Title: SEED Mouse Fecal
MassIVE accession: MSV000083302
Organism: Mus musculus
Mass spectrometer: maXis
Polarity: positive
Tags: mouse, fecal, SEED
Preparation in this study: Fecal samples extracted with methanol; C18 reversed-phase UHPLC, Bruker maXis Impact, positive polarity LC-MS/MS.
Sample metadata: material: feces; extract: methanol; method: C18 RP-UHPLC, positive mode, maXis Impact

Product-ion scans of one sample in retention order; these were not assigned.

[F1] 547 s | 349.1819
349.181(100)
347.218(6)
293.137(6)
291.154(6)
347.179(6)
123.041(5)
291.229(5)
283.121(4)
247.164(3)
293.166(3)

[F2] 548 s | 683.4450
683.446(100)
123.041(8)
680.437(6)
197.078(6)
679.929(5)
680.186(4)
209.077(4)
137.055(3)
255.119(3)
195.098(3)
680.692(3)
181.083(3)
668.671(3)
681.374(3)
237.105(3)
681.422(3)
251.088(2)
269.137(2)
679.696(2)
193.082(2)
367.214(2)
211.093(2)

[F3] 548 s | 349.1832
349.182(100)
347.179(9)
235.092(6)
347.218(5)
221.113(5)
291.154(5)
193.085(4)
289.141(4)
347.258(4)
293.138(4)

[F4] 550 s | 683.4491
683.448(100)
668.677(11)
679.930(9)
668.424(8)
668.927(6)
679.685(5)
680.180(5)
123.041(5)
680.438(4)
669.180(4)
197.078(4)
237.107(3)
313.160(3)
669.431(2)
669.930(2)
267.121(2)
221.115(2)
673.431(2)
646.410(2)
680.677(2)
121.064(2)
269.133(2)

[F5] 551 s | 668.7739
668.772(100)
123.041(5)
197.081(5)
195.100(4)
226.951(4)
237.109(4)
179.065(3)
295.147(3)
263.131(3)
251.129(3)
253.106(2)
311.298(2)
666.098(2)
193.085(2)
255.122(2)
121.061(2)
137.057(2)
265.105(2)
181.081(2)
205.082(2)
666.415(2)
403.233(2)

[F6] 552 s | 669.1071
669.107(100)
123.040(8)
657.674(6)
181.083(6)
237.110(4)
195.098(4)
226.948(4)
657.419(4)
184.889(4)
665.417(4)
137.057(3)
209.074(3)
667.366(3)
666.420(3)
200.951(3)
309.164(3)
667.504(3)
221.112(3)
149.057(2)
657.921(2)
179.066(2)
311.147(2)

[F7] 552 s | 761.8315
761.831(100)
758.520(11)
758.018(6)
759.025(3)
123.040(3)
759.493(3)
759.991(2)
759.389(1)
758.886(1)
760.313(1)
226.951(1)
237.109(1)
759.794(1)
221.114(1)
748.300(1)
197.079(1)
735.820(1)
253.104(1)
199.095(1)
448.275(1)
760.156(1)
211.092(1)

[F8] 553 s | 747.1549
747.155(100)
200.951(4)
336.922(2)
123.040(2)
743.874(2)
743.668(2)
137.057(2)
735.283(1)
743.474(1)
181.083(1)
745.550(1)
745.487(1)
195.099(1)
255.120(1)
329.153(1)
736.330(1)
726.962(1)
744.067(1)
727.207(1)
744.769(1)
311.143(1)
744.494(1)

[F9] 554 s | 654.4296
654.432(100)
635.659(18)
635.907(15)
635.401(13)
636.165(9)
123.041(9)
181.086(7)
179.066(5)
137.056(5)
193.083(5)
197.078(4)
329.157(4)
183.061(4)
237.105(4)
209.077(4)
651.432(3)
267.116(3)
223.095(3)
652.323(2)
279.118(2)
179.104(2)
351.189(2)

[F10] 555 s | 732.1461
732.145(100)
716.202(3)
729.720(2)
729.483(2)
730.466(2)
181.081(2)
123.041(2)
729.789(2)
716.461(2)
329.151(2)
715.951(2)
728.463(2)
728.492(2)
730.214(2)
197.077(2)
729.597(2)
177.115(1)
320.860(1)
425.217(1)
237.106(1)
554.516(1)
728.805(1)

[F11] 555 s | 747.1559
747.152(100)
200.951(10)
744.477(6)
703.123(4)
743.485(4)
123.041(4)
197.077(3)
744.220(3)
744.071(3)
237.106(3)
703.465(3)
743.999(3)
735.462(3)
745.434(3)
209.077(3)
744.975(3)
745.474(2)
745.628(2)
195.099(2)
743.667(2)
336.925(2)
745.304(2)

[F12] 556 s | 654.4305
654.429(100)
635.404(17)
635.906(17)
635.653(16)
123.041(10)
237.108(7)
636.153(6)
223.092(5)
195.097(5)
137.056(5)
624.397(4)
197.080(4)
351.184(4)
181.080(4)
253.104(4)
211.093(4)
636.650(4)
369.185(4)
252.875(4)
636.411(3)
221.111(3)
624.643(3)

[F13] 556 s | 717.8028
717.802(100)
716.206(8)
715.956(4)
123.042(3)
715.456(2)
714.455(2)
714.647(2)
137.056(2)
705.195(2)
226.950(2)
223.093(2)
181.083(2)
329.155(2)
197.077(1)
714.251(1)
89.059(1)
255.119(1)
714.856(1)
103.014(1)
715.124(1)
715.318(1)
704.271(1)

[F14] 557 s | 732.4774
732.477(100)
181.085(3)
717.468(3)
137.055(3)
729.468(3)
123.040(3)
716.449(3)
730.464(3)
705.442(2)
729.385(2)
718.955(2)
716.198(2)
721.284(2)
235.133(2)
716.712(2)
193.080(2)
729.893(2)
723.053(2)
729.737(2)
715.958(2)
730.211(2)
320.865(2)

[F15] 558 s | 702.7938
702.791(100)
226.950(7)
123.040(3)
181.081(3)
683.183(2)
211.093(2)
253.103(2)
699.446(2)
682.936(2)
699.482(2)
193.081(2)
158.962(2)
700.452(2)
683.451(2)
209.075(2)
699.327(1)
165.088(1)
701.112(1)
121.060(1)
700.098(1)
200.952(1)
339.131(1)

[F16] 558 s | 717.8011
717.802(100)
716.204(12)
715.543(4)
705.442(3)
715.454(2)
715.958(2)
181.081(2)
682.940(2)
714.453(2)
271.116(2)
195.101(2)
715.585(2)
329.152(2)
237.109(2)
683.190(2)
123.041(2)
705.951(2)
703.775(2)
704.944(2)
403.234(2)
705.656(2)
253.101(2)

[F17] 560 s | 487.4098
487.409(100)
485.394(16)
123.042(7)
223.094(5)
181.082(5)
209.076(4)
255.118(4)
295.146(3)
207.098(3)
284.810(3)
121.062(2)
137.056(2)
197.078(2)
158.961(2)
271.113(2)
132.985(2)
184.888(2)
251.089(2)
269.137(2)
195.098(2)
235.126(2)
297.127(2)

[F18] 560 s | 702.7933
702.792(100)
683.182(12)
683.435(9)
123.040(7)
226.951(7)
682.935(5)
237.107(3)
683.692(3)
211.095(3)
689.104(3)
362.849(3)
235.126(2)
177.110(2)
672.425(2)
683.931(2)
699.523(2)
209.080(2)
181.085(2)
487.403(2)
255.120(2)
184.887(2)
689.268(2)

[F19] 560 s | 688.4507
688.451(100)
672.180(9)
685.430(8)
672.433(7)
671.930(7)
686.445(6)
123.041(5)
672.687(4)
137.057(4)
226.951(3)
177.113(3)
195.098(3)
685.367(3)
181.080(3)
209.079(2)
685.557(2)
672.928(2)
685.259(2)
673.180(2)
237.105(2)
686.377(2)
179.069(2)

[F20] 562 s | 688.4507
688.451(100)
671.927(12)
672.430(8)
672.179(8)
672.682(8)
123.040(7)
686.445(5)
685.433(5)
197.078(4)
195.098(4)
193.081(3)
237.106(3)
685.552(3)
685.355(3)
329.151(3)
226.949(3)
221.112(3)
253.138(2)
223.094(2)
179.102(2)
207.095(2)
225.071(2)

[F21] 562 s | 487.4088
487.407(100)
485.392(15)
123.042(11)
209.076(9)
197.077(6)
137.059(6)
181.084(5)
226.949(4)
237.110(4)
255.117(4)
235.128(4)
485.265(4)
158.962(4)
283.114(4)
223.094(4)
284.810(3)
221.112(3)
281.131(3)
431.348(3)
237.142(3)
431.275(3)
485.315(3)

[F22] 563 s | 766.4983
766.500(100)
764.083(3)
763.475(3)
226.949(3)
764.484(2)
755.276(2)
763.894(2)
763.729(2)
133.086(2)
764.237(2)
752.476(2)
763.670(2)
137.057(1)
752.979(1)
763.991(1)
759.188(1)
209.077(1)
764.683(1)
251.123(1)
764.814(1)
745.301(1)
184.887(1)

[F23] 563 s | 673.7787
673.773(100)
672.176(31)
671.927(25)
660.917(12)
661.173(11)
123.041(11)
661.422(9)
200.951(9)
181.081(6)
237.106(5)
671.510(4)
193.084(4)
670.953(4)
209.076(4)
671.429(4)
329.157(4)
197.077(4)
137.055(3)
672.087(3)
251.122(3)
255.117(3)
336.922(3)

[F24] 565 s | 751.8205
751.820(100)
749.473(2)
123.039(2)
737.662(2)
271.110(1)
181.081(1)
731.467(1)
749.324(1)
749.233(1)
749.548(1)
750.299(1)
745.463(1)
226.947(1)
749.767(1)
279.153(1)
736.456(1)
749.714(1)
191.127(1)
737.268(1)
750.151(1)
235.128(1)
177.111(1)

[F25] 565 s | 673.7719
673.770(100)
200.950(16)
672.171(16)
123.041(9)
671.921(9)
660.915(6)
670.946(6)
253.101(6)
336.923(5)
638.909(5)
197.075(5)
671.521(5)
661.160(5)
137.054(5)
181.081(4)
385.180(4)
237.109(4)
671.446(4)
195.102(4)
670.786(3)
670.457(3)
661.665(3)

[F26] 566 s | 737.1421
737.139(100)
719.448(3)
123.039(3)
735.466(2)
734.858(2)
719.699(2)
226.945(2)
735.068(2)
158.960(2)
719.952(2)
137.055(2)
726.010(2)
193.081(2)
734.452(1)
735.344(1)
720.209(1)
209.074(1)
734.659(1)
723.273(1)
734.505(1)
197.074(1)
734.171(1)

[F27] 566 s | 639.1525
639.151(100)
123.040(9)
137.055(9)
197.073(7)
311.290(7)
200.951(7)
255.117(6)
181.081(6)
209.073(6)
193.080(5)
283.264(5)
183.059(5)
179.065(5)
211.089(4)
184.887(4)
235.126(4)
636.401(4)
637.386(4)
281.138(4)
329.154(4)
325.158(4)
237.106(4)

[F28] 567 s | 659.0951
659.092(100)
639.152(24)
639.402(20)
638.899(17)
639.649(12)
181.080(9)
657.488(9)
123.040(8)
628.146(7)
627.892(7)
657.357(7)
657.404(6)
195.097(6)
137.055(6)
320.857(6)
628.392(5)
639.901(5)
559.459(5)
207.095(5)
252.874(5)
209.074(5)
255.117(5)

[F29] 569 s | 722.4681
722.467(100)
719.954(9)
719.448(9)
719.702(8)
720.451(5)
720.207(5)
708.696(5)
708.442(4)
708.947(4)
197.076(3)
719.577(3)
709.197(3)
709.448(3)
133.083(2)
720.953(2)
123.038(2)
720.777(2)
255.116(2)
720.258(2)
226.949(2)
719.852(2)
195.101(2)

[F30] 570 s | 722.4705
722.470(100)
720.204(6)
719.452(6)
719.704(6)
719.957(6)
123.041(5)
708.947(5)
708.451(5)
686.436(3)
708.693(3)
720.947(3)
686.927(3)
719.868(3)
686.686(3)
193.081(3)
720.695(3)
720.058(3)
720.447(3)
197.075(2)
211.092(2)
226.950(2)
719.527(2)

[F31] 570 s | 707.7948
707.795(100)
200.950(6)
123.039(5)
181.082(4)
237.104(3)
705.948(3)
133.083(3)
177.088(3)
705.487(3)
705.018(2)
158.961(2)
329.155(2)
687.440(2)
705.142(2)
226.947(2)
704.689(2)
193.080(2)
706.102(2)
211.089(2)
197.074(2)
209.079(2)
676.190(2)

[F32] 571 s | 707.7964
707.794(100)
200.950(6)
123.040(5)
197.076(4)
706.101(4)
675.427(3)
195.098(3)
704.716(3)
675.682(2)
226.947(2)
385.186(2)
184.887(2)
329.153(2)
158.962(2)
351.178(2)
706.273(2)
687.190(2)
705.519(2)
705.429(2)
179.065(2)
181.081(2)
193.081(2)

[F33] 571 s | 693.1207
693.120(100)
675.680(10)
675.427(9)
690.436(9)
675.924(8)
691.597(7)
690.632(6)
226.949(5)
676.184(5)
691.436(5)
676.427(4)
137.056(4)
690.234(4)
691.525(3)
691.311(3)
195.099(3)
691.035(3)
197.077(3)
690.840(3)
181.082(3)
691.269(3)
179.066(3)

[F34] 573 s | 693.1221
693.120(100)
675.684(13)
675.428(12)
675.927(11)
676.181(7)
123.039(5)
691.435(5)
690.431(5)
690.838(5)
226.948(4)
676.427(4)
690.632(3)
691.365(3)
329.152(3)
691.584(3)
137.056(3)
197.078(3)
385.179(3)
216.917(3)
690.268(3)
200.951(2)
184.886(2)

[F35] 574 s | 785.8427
785.843(100)
255.118(3)
123.041(3)
200.949(3)
195.096(2)
784.275(2)
783.996(2)
784.328(2)
772.161(2)
780.487(2)
137.055(2)
181.083(2)
133.085(2)
226.950(2)
311.142(1)
310.923(1)
771.832(1)
89.060(1)
197.077(1)
771.992(1)
177.111(1)
179.067(1)

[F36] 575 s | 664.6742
664.674(100)
123.041(16)
226.947(9)
197.077(9)
181.079(8)
661.416(6)
193.082(6)
255.117(6)
137.057(6)
661.517(5)
211.093(5)
343.167(5)
235.126(5)
251.119(5)
183.061(5)
325.161(4)
329.155(4)
653.664(4)
179.100(4)
653.412(4)
158.962(4)
209.076(4)

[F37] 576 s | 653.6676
653.666(100)
123.041(12)
137.055(10)
329.154(7)
237.108(7)
223.093(6)
184.886(5)
381.183(5)
181.081(5)
251.118(4)
195.095(4)
323.144(4)
351.172(4)
221.110(4)
197.073(4)
271.109(4)
209.077(4)
277.140(4)
252.872(4)
226.951(4)
179.063(4)
132.983(4)

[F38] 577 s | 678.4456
678.444(100)
200.951(24)
675.684(17)
675.928(13)
676.430(10)
675.425(10)
676.175(9)
664.673(9)
642.408(8)
664.422(7)
642.661(7)
123.042(7)
181.082(7)
642.911(6)
137.057(6)
664.919(6)
336.925(6)
643.158(5)
675.535(5)
197.077(5)
676.758(5)
253.100(4)

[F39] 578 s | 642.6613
642.660(100)
640.437(65)
640.940(43)
123.041(15)
181.081(9)
197.077(8)
209.076(8)
137.057(7)
195.099(6)
329.154(6)
158.959(5)
237.109(5)
325.155(5)
281.135(5)
639.434(5)
200.952(5)
323.144(5)
179.066(4)
223.091(4)
211.089(4)
327.136(4)
191.066(4)

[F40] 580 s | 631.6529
631.653(100)
123.041(16)
629.510(15)
329.152(15)
226.951(13)
137.056(12)
197.077(11)
255.119(11)
311.142(8)
237.107(8)
165.051(8)
181.083(8)
195.099(8)
209.076(7)
193.082(7)
249.108(6)
253.135(6)
158.962(6)
571.504(6)
629.308(5)
313.157(5)
325.160(5)

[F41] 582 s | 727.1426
727.143(100)
725.453(10)
712.451(7)
725.616(6)
712.202(6)
711.949(6)
723.456(5)
123.042(5)
690.432(4)
320.863(4)
725.288(4)
685.429(4)
723.958(4)
690.189(4)
690.693(4)
712.699(3)
223.090(3)
137.056(3)
197.075(3)
295.148(3)
367.167(3)
689.938(3)

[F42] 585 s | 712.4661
712.468(100)
123.039(7)
679.187(7)
679.436(6)
710.951(6)
195.097(5)
200.950(5)
668.178(5)
710.615(5)
181.079(4)
255.117(4)
251.120(4)
678.934(4)
295.147(4)
237.104(4)
137.055(4)
197.076(3)
710.774(3)
709.451(3)
133.084(3)
679.682(3)
679.936(3)

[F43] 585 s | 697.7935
697.793(100)
679.186(22)
679.433(17)
678.929(16)
123.040(8)
226.952(7)
679.687(6)
195.097(5)
197.075(5)
679.933(4)
237.104(4)
255.116(4)
181.082(4)
200.950(4)
221.112(3)
209.076(3)
668.173(3)
295.149(3)
694.433(3)
137.056(3)
179.067(3)
369.183(3)

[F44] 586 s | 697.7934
697.795(100)
679.186(14)
678.933(10)
679.436(10)
679.693(6)
123.042(6)
679.935(5)
226.950(5)
181.082(5)
137.055(3)
211.089(3)
195.097(3)
657.182(3)
184.888(3)
197.076(3)
90.977(3)
385.183(3)
193.081(3)
668.436(3)
329.152(2)
657.671(2)
267.119(2)

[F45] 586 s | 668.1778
668.179(100)
123.041(16)
226.952(13)
200.949(9)
255.120(9)
295.146(8)
181.082(7)
665.410(7)
158.963(7)
209.076(7)
211.092(6)
197.075(6)
381.185(6)
195.100(6)
656.924(6)
237.105(6)
179.065(5)
137.053(5)
329.156(5)
253.101(5)
271.115(5)
267.117(5)

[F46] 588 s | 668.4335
668.440(100)
226.948(9)
181.082(7)
123.040(7)
657.165(6)
197.075(6)
137.056(6)
237.108(4)
255.117(4)
329.156(4)
179.065(3)
209.078(3)
313.161(3)
158.963(3)
193.081(3)
656.925(3)
311.143(3)
251.120(3)
263.122(3)
351.176(3)
211.093(3)
200.950(3)

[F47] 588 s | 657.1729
657.170(100)
653.768(20)
654.099(17)
123.041(15)
654.435(12)
655.525(8)
209.076(8)
329.155(7)
237.106(7)
195.098(7)
137.056(7)
653.432(7)
211.093(7)
255.118(6)
655.341(5)
181.082(5)
197.079(5)
253.102(5)
223.091(5)
655.420(4)
311.146(4)
226.946(4)

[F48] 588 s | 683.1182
683.119(100)
668.176(13)
123.040(12)
668.429(10)
679.438(10)
667.925(7)
679.941(7)
679.688(6)
197.076(6)
646.159(6)
223.090(6)
193.082(5)
195.096(5)
681.558(4)
181.081(4)
680.428(4)
221.112(4)
137.055(4)
668.682(4)
237.106(4)
645.916(4)
158.963(4)

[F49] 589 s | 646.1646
646.163(100)
643.519(21)
644.523(20)
123.040(15)
329.153(14)
137.055(10)
193.081(10)
255.116(9)
197.075(9)
209.075(6)
181.080(6)
237.105(6)
307.148(6)
158.960(6)
267.121(6)
200.949(6)
183.062(5)
345.150(5)
313.155(5)
643.442(5)
195.094(5)
323.145(5)

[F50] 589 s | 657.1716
657.171(100)
653.767(64)
654.103(50)
654.438(24)
181.083(17)
123.040(15)
653.434(14)
655.520(13)
654.761(12)
311.142(10)
137.057(9)
197.077(8)
255.118(8)
655.605(7)
369.185(7)
253.099(7)
253.138(7)
237.108(7)
223.096(7)
329.157(7)
209.076(6)
138.062(6)

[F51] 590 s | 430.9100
158.963(100)
226.951(65)
90.976(55)
184.888(31)
429.319(20)
123.040(19)
209.078(19)
197.074(16)
137.058(12)
252.875(10)
429.262(9)
221.111(9)
223.094(9)
429.196(9)
179.067(8)
428.230(8)
251.085(8)
263.123(8)
265.140(8)
177.086(7)
341.159(7)
179.103(7)

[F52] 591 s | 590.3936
587.543(100)
590.394(56)
588.548(45)
123.039(6)
529.460(4)
197.077(3)
587.381(3)

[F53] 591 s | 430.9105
158.962(100)
90.976(56)
226.949(33)
184.888(28)
429.326(26)
165.090(19)
193.082(14)
252.874(14)
123.042(13)
197.077(13)
209.077(12)
181.081(11)
211.090(10)
223.089(10)
179.068(10)
297.128(9)
429.205(9)
182.893(7)
207.096(7)
283.114(7)
295.116(7)
256.121(6)

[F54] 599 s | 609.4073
609.406(100)
200.950(19)
123.040(5)
181.082(4)
197.075(3)
255.119(3)
237.107(3)
336.922(2)
137.055(2)
293.132(2)
211.090(2)
179.064(2)
265.104(2)
607.289(2)
193.081(2)
307.145(1)
335.219(1)
323.142(1)
606.437(1)
209.076(1)
351.171(1)
237.142(1)

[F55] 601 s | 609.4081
609.407(100)
200.950(15)
123.040(5)
255.119(3)
237.109(3)
336.922(3)
193.083(3)
181.082(2)
137.055(2)
158.963(2)
226.951(2)
197.078(2)
325.156(2)
295.148(2)
323.142(2)
607.315(2)
223.092(2)
179.067(2)
251.125(2)
329.154(2)
253.106(2)
351.169(2)

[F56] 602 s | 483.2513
481.256(100)
123.041(77)
181.082(44)
237.110(33)
295.150(30)
223.092(28)
193.082(26)
209.076(24)
179.067(24)
483.254(24)
165.051(22)
235.127(22)
121.060(22)
255.119(19)
251.084(17)
277.140(16)
179.103(15)
163.072(15)
137.058(14)
183.061(13)
309.164(13)
267.119(13)

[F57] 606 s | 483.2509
481.257(100)
123.041(55)
181.082(47)
237.107(30)
209.078(29)
235.131(27)
223.091(24)
483.254(20)
295.153(19)
121.063(18)
179.102(17)
195.096(17)
255.117(17)
197.077(16)
351.175(15)
179.067(15)
137.056(14)
353.191(14)
293.130(14)
251.123(12)
164.077(12)
249.110(12)

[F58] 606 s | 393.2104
393.206(100)
391.203(14)
123.041(14)
391.244(10)
209.077(7)
193.086(6)
163.072(5)
90.978(5)
333.204(5)
307.145(4)
335.217(4)
223.091(4)
165.089(4)
333.273(4)
335.188(4)
158.960(4)
235.092(4)
335.142(4)
179.065(3)
331.184(3)
251.085(3)
336.183(3)

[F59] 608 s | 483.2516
481.260(100)
123.040(71)
237.110(37)
295.149(36)
181.083(33)
137.056(25)
193.080(22)
255.119(22)
179.068(22)
235.128(22)
483.257(21)
195.098(20)
351.176(19)
221.111(19)
267.118(19)
223.093(18)
209.077(18)
183.061(18)
353.190(17)
251.124(17)
293.133(16)
163.072(15)

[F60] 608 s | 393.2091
393.208(100)
391.236(19)
391.199(14)
123.040(7)
223.095(7)
209.076(7)
90.977(6)
335.177(6)
261.146(6)
205.083(6)
237.110(6)
207.097(5)
158.964(5)
193.082(5)
177.082(5)
277.142(5)
221.113(4)
391.324(4)
279.154(4)
335.219(4)
305.139(4)
249.101(4)
